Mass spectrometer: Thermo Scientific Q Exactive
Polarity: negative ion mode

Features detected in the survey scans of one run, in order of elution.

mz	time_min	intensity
799.969	17.78	1.0e6
304.819	17.78	8.8e5
140.959	17.78	7.8e5
735.507	17.78	7.4e5
665.486	17.78	7.2e5
605.016	17.78	4.2e5
554.041	17.78	3.9e5
534.994	17.78	3.8e5
840.971	17.78	7.0e5
903.507	17.78	5.5e5
602.977	17.78	5.0e5
701.991	17.78	4.3e5
695.006	17.78	4.3e5
693.963	17.78	2.5e5
862.004	17.79	1.4e6
838.043	17.79	1.1e6
612.002	17.79	7.8e5
869.991	17.79	7.8e5
823.010	17.79	4.4e5
645.518	17.79	1.4e6
144.024	17.79	6.1e5
846.532	17.79	5.4e5
805.530	17.79	4.9e5
97.027	17.79	3.6e5
673.997	17.79	3.5e5
744.013	17.79	3.3e5
682.525	17.79	3.0e5
735.007	17.80	1.4e6
142.074	17.80	8.0e5
775.970	17.80	3.9e5
686.519	17.80	1.4e6
817.009	17.80	1.2e6
899.513	17.80	6.9e5
583.482	17.80	5.8e5
829.490	17.80	5.6e5
706.987	17.80	4.8e5
551.445	17.80	4.7e5
862.506	17.81	8.2e5
944.008	17.81	7.6e5
920.046	17.81	6.8e5
756.542	17.81	6.7e5
981.017	17.81	5.5e5
472.037	17.81	5.0e5
282.975	17.81	4.0e5
818.011	17.81	3.7e5
870.992	17.81	3.2e5
967.970	17.81	3.1e5
734.967	17.81	3.1e5
923.472	17.81	3.1e5
940.515	17.81	3.0e5
157.054	17.81	3.0e5
387.269	17.81	1.6e6
604.516	17.81	9.3e5
733.014	17.81	8.9e5
717.966	17.81	8.7e5
469.352	17.81	8.0e5
715.540	17.81	7.3e5
305.223	17.81	7.3e5
777.009	17.81	5.7e5
962.049	17.81	5.4e5
878.962	17.81	3.8e5
652.962	17.81	3.7e5
155.033	17.81	3.2e5
595.491	17.81	2.9e5
889.959	17.81	2.8e5
850.024	17.82	1.5e6
653.003	17.82	1.3e6
899.012	17.82	7.6e5
846.030	17.82	6.2e5
628.478	17.82	5.1e5
386.734	17.82	4.7e5
591.992	17.82	4.2e5
176.984	17.82	4.2e5
874.487	17.82	3.7e5
386.779	17.82	1.5e6
797.543	17.82	8.1e5
468.698	17.82	7.0e5
723.026	17.82	6.4e5
387.319	17.82	5.3e5
882.474	17.82	4.3e5
511.026	17.82	3.4e5
82.003	17.83	6.7e5
887.032	17.83	4.9e5
955.987	17.83	4.6e5
612.503	17.83	3.4e5
961.550	17.83	3.4e5
703.013	17.83	3.3e5
863.008	17.83	4.3e5
654.004	17.83	4.3e5
494.996	17.83	3.4e5
142.321	17.83	3.1e5
139.729	17.83	3.1e5
961.047	17.84	1.7e6
386.786	17.84	1.7e6
727.521	17.84	1.5e6
747.488	17.84	7.5e5
764.027	17.84	7.1e5
769.024	17.84	6.5e5
592.029	17.84	5.4e5
865.999	17.84	4.2e5
636.043	17.84	3.4e5
756.040	17.84	1.3e6
468.708	17.84	8.7e5
838.544	17.84	6.8e5
550.621	17.84	4.8e5
922.973	17.84	4.6e5
940.514	17.84	4.5e5
900.012	17.84	3.0e5
717.045	17.85	1.2e6
305.228	17.85	8.4e5
805.028	17.85	7.8e5
633.534	17.85	4.1e5
985.508	17.85	3.1e5
736.008	17.85	3.9e5
905.012	17.85	2.4e5
858.011	17.86	1.0e6
940.013	17.86	6.6e5
389.291	17.86	4.9e5
907.000	17.86	3.7e5
928.033	17.86	3.6e5
226.028	17.86	3.3e5
694.005	17.86	1.6e6
768.522	17.86	1.6e6
895.018	17.86	1.6e6
776.008	17.86	1.5e6
910.993	17.86	1.1e6
116.072	17.86	7.6e5
699.001	17.86	6.3e5
977.021	17.86	6.1e5
788.990	17.86	5.5e5
897.020	17.86	3.4e5
636.464	17.86	3.3e5
706.487	17.87	7.5e5
140.960	17.87	7.3e5
583.482	17.87	6.0e5
723.026	17.87	5.9e5
833.485	17.87	5.5e5
796.961	17.87	3.3e5
963.973	17.87	3.3e5
387.272	17.87	1.4e6
841.470	17.87	4.9e5
870.491	17.88	6.4e5
469.357	17.88	6.1e5
881.972	17.88	5.9e5
817.510	17.88	5.7e5
551.450	17.88	4.0e5
859.012	17.88	3.1e5
776.510	17.88	7.8e5
896.020	17.88	5.8e5
705.986	17.89	1.6e6
305.230	17.89	6.4e5
948.001	17.89	4.0e5
800.469	17.89	3.9e5
870.993	17.89	3.1e5
223.149	17.89	7.9e5
624.484	17.89	7.8e5
665.486	17.89	7.7e5
829.991	17.89	6.1e5
838.980	17.89	3.8e5
676.965	17.90	8.4e5
742.993	17.90	7.7e5
795.975	17.90	7.4e5
824.996	17.90	7.3e5
592.967	17.90	5.4e5
561.975	17.90	4.9e5
748.987	17.90	4.1e5
702.493	17.90	3.6e5
878.479	17.90	3.4e5
911.994	17.90	2.9e5
320.817	17.90	2.8e5
766.955	17.90	5.5e5
755.475	17.90	5.3e5
951.993	17.90	5.2e5
718.468	17.90	3.9e5
893.953	17.90	3.3e5
637.118	17.90	3.2e5
763.463	17.90	2.7e5
828.990	17.91	1.5e6
934.953	17.91	1.0e6
591.971	17.91	6.9e5
919.981	17.91	5.7e5
635.963	17.91	5.7e5
807.956	17.91	5.3e5
684.952	17.91	5.2e5
653.505	17.91	5.1e5
602.976	17.91	4.7e5
594.961	17.91	4.7e5
660.990	17.91	4.7e5
167.065	17.91	3.7e5
570.961	17.91	3.6e5
992.994	17.91	3.5e5
734.967	17.91	3.5e5
796.476	17.91	3.3e5
967.969	17.91	2.8e5
644.451	17.91	2.2e5
631.969	17.91	1.1e6
583.984	17.91	9.2e5
783.995	17.91	7.3e5
701.992	17.91	6.1e5
673.471	17.91	5.8e5
877.977	17.91	5.3e5
569.963	17.91	4.1e5
729.946	17.91	3.6e5
660.950	17.91	3.5e5
468.698	17.91	3.4e5
263.150	17.91	2.8e5
930.960	17.91	2.2e5
762.961	17.92	1.4e6
606.999	17.92	7.9e5
650.986	17.92	7.7e5
223.146	17.92	6.5e5
555.114	17.92	5.3e5
803.963	17.92	5.2e5
403.258	17.92	3.7e5
830.990	17.92	3.3e5
819.937	17.92	3.2e5
643.979	17.92	3.2e5
837.478	17.92	3.0e5
770.948	17.92	1.6e6
304.849	17.92	1.3e6
713.973	17.92	1.1e6
584.980	17.92	8.2e5
443.997	17.92	8.0e5
541.979	17.92	7.7e5
639.956	17.92	7.1e5
725.953	17.92	6.8e5
486.983	17.92	6.6e5
222.892	17.92	6.3e5
386.777	17.92	6.3e5
747.989	17.92	6.2e5
444.991	17.92	6.0e5
304.819	17.92	5.5e5
774.941	17.92	5.3e5
714.473	17.92	4.4e5
643.950	17.92	4.4e5
156.001	17.92	4.1e5
525.999	17.92	4.1e5
950.926	17.92	4.1e5
958.914	17.92	3.5e5
389.006	17.92	2.9e5
680.958	17.93	1.6e6
222.911	17.93	1.5e6
462.938	17.93	8.7e5
544.941	17.93	7.8e5
860.938	17.93	6.3e5
721.959	17.93	6.2e5
630.960	17.93	5.7e5
868.925	17.93	5.2e5
942.940	17.93	5.1e5
489.085	17.93	4.9e5
692.939	17.93	3.8e5
708.946	17.93	3.2e5
794.965	17.93	3.0e5
378.962	17.93	2.8e5
741.926	17.93	2.7e5
568.985	17.93	1.4e6
852.951	17.93	1.1e6
584.959	17.93	6.7e5
304.824	17.93	4.2e5
474.940	17.93	3.4e5
602.949	17.93	3.2e5
666.962	17.93	3.2e5
681.459	17.93	2.5e5
688.945	17.94	1.8e6
598.955	17.94	1.4e6
516.951	17.94	9.0e5
473.111	17.94	8.4e5
786.922	17.94	8.3e5
704.919	17.94	7.8e5
434.948	17.94	6.6e5
626.944	17.94	4.8e5
778.935	17.94	4.6e5
100.010	17.94	4.2e5
406.001	17.94	3.7e5
591.468	17.94	3.6e5
737.931	17.94	3.3e5
526.994	17.94	3.1e5
647.944	17.94	3.0e5
520.973	17.94	2.7e5
420.955	17.94	2.6e5
685.951	17.94	2.5e5
577.950	17.94	2.4e5
458.967	17.94	1.7e6
254.968	17.94	1.3e6
442.936	17.94	9.1e5
540.969	17.94	8.8e5
194.946	17.94	7.5e5
358.953	17.94	6.7e5
622.917	17.94	6.3e5
696.933	17.94	5.3e5
712.964	17.94	4.5e5
646.935	17.94	4.3e5
114.980	17.94	3.9e5
502.957	17.94	3.7e5
478.912	17.94	3.7e5
466.954	17.94	3.5e5
549.965	17.94	3.4e5
323.999	17.94	3.1e5
101.061	17.94	2.7e5
622.972	17.94	2.7e5
560.915	17.94	2.6e5
592.946	17.94	2.4e5
556.943	17.94	2.3e5
391.108	17.95	1.3e6
276.950	17.95	9.9e5
255.108	17.95	9.1e5
243.075	17.95	5.9e5
352.945	17.95	5.6e5
200.955	17.95	5.5e5
280.985	17.95	5.2e5
674.949	17.95	4.2e5
509.968	17.95	4.1e5
396.909	17.95	3.5e5
561.947	17.95	3.2e5
728.936	17.95	3.0e5
564.931	17.95	2.9e5
690.922	17.95	2.5e5
322.976	17.95	2.5e5
402.737	17.95	2.5e5
794.907	17.95	2.4e5
651.966	17.95	2.2e5
196.983	17.95	1.7e6
173.104	17.95	1.6e6
94.981	17.95	1.4e6
78.959	17.95	1.4e6
294.961	17.95	1.3e6
298.932	17.95	1.3e6
380.935	17.95	1.3e6
131.083	17.95	7.5e5
279.990	17.95	5.3e5
217.003	17.95	3.8e5
142.975	17.95	2.8e5
99.038	17.95	2.5e5
98.975	17.95	2.4e5
180.042	17.96	2.3e5
